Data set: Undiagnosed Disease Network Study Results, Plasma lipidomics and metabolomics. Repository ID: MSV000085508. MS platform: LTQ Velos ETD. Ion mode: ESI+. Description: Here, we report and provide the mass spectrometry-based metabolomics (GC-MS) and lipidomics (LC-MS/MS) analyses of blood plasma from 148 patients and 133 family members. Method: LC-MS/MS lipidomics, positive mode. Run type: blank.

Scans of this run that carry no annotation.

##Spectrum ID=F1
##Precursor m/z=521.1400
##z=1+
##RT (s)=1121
Ion m/z|abundance
505.1589|1000
283.0818|247
281.1085|182
282.0874|93
301.0447|65
299.0088|59
503.9729|56

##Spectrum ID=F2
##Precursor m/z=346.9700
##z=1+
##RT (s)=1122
Ion m/z|abundance
329.3517|1000
163.1843|734
280.8426|685
132.9877|474
149.1669|390
179.1932|371
187.1710|363
287.2356|272
221.0572|203
99.0933|186
249.2361|178
126.9982|148
289.0415|141
257.1533|129
247.2913|119

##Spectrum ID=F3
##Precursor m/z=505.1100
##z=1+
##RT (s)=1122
Ion m/z|abundance
149.0452|1000
417.0359|463
283.0490|433
281.0516|409
301.0595|337
299.0623|330
346.9745|287
151.0420|245
147.0660|218
328.9637|192
300.0626|183
282.0520|181
221.0850|172
167.0558|141
344.9766|141
150.0441|139
343.0168|127
361.0270|121
345.9775|117
416.0391|115
326.9655|91
223.0816|90

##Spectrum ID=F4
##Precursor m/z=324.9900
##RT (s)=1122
Ion m/z|abundance
324.9876|1000
309.9630|7

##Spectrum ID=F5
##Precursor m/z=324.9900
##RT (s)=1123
Ion m/z|abundance
307.1647|1000
265.1512|212
279.2263|128
267.1471|124
306.2209|123
209.0778|104
283.1493|102
179.1813|97
223.2240|93
237.1707|86
278.2679|82
139.1476|80
289.1988|79
207.1470|59
271.0574|59
183.0610|58
181.1959|57
241.2148|56
109.1200|56
193.0469|54
211.2325|51
308.3237|50

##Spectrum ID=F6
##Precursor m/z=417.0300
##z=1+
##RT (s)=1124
Ion m/z|abundance
417.0358|1000
346.9746|868
328.9637|484
345.9775|246
344.9772|202
327.9667|159
326.9669|113
401.0036|47

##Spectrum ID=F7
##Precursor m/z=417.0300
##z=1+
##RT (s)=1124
Ion m/z|abundance
328.9967|1000
347.0292|326
326.9696|225
328.0051|211
399.4177|78
398.4261|65
401.1386|64
346.0713|46
400.1755|44

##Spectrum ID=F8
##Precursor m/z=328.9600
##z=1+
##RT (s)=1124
Ion m/z|abundance
328.9643|1000
312.9413|13
313.9391|12

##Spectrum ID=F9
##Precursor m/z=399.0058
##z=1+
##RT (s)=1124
Ion m/z|abundance
399.0064|1000
199.0735|194
143.0106|35
299.1627|35
101.0962|23
98.9843|15
125.0007|8

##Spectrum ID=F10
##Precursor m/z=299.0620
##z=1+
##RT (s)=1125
Ion m/z|abundance
199.0731|1000
248.9802|808
272.9530|654
265.0172|458
143.0113|410
207.0177|398
205.0053|391
140.0923|359
93.1136|311

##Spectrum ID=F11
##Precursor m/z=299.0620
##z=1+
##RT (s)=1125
Ion m/z|abundance
199.1358|1000
281.2150|681
299.0613|547
283.0574|207
211.1504|197
239.2137|188
253.2380|163
263.1910|104
257.1452|81
282.2216|81
241.0974|72
225.1365|71
185.1192|68
255.2179|59
243.1318|59
191.1592|51
169.0980|50
168.1661|42

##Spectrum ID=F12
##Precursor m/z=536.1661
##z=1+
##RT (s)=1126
Ion m/z|abundance
281.0518|1000
299.0625|805
149.0453|552
415.0378|550
344.9774|189
341.0190|156
221.0850|145
359.0295|126
147.0661|120
326.9668|110
223.0641|109
167.0558|76
239.0957|50
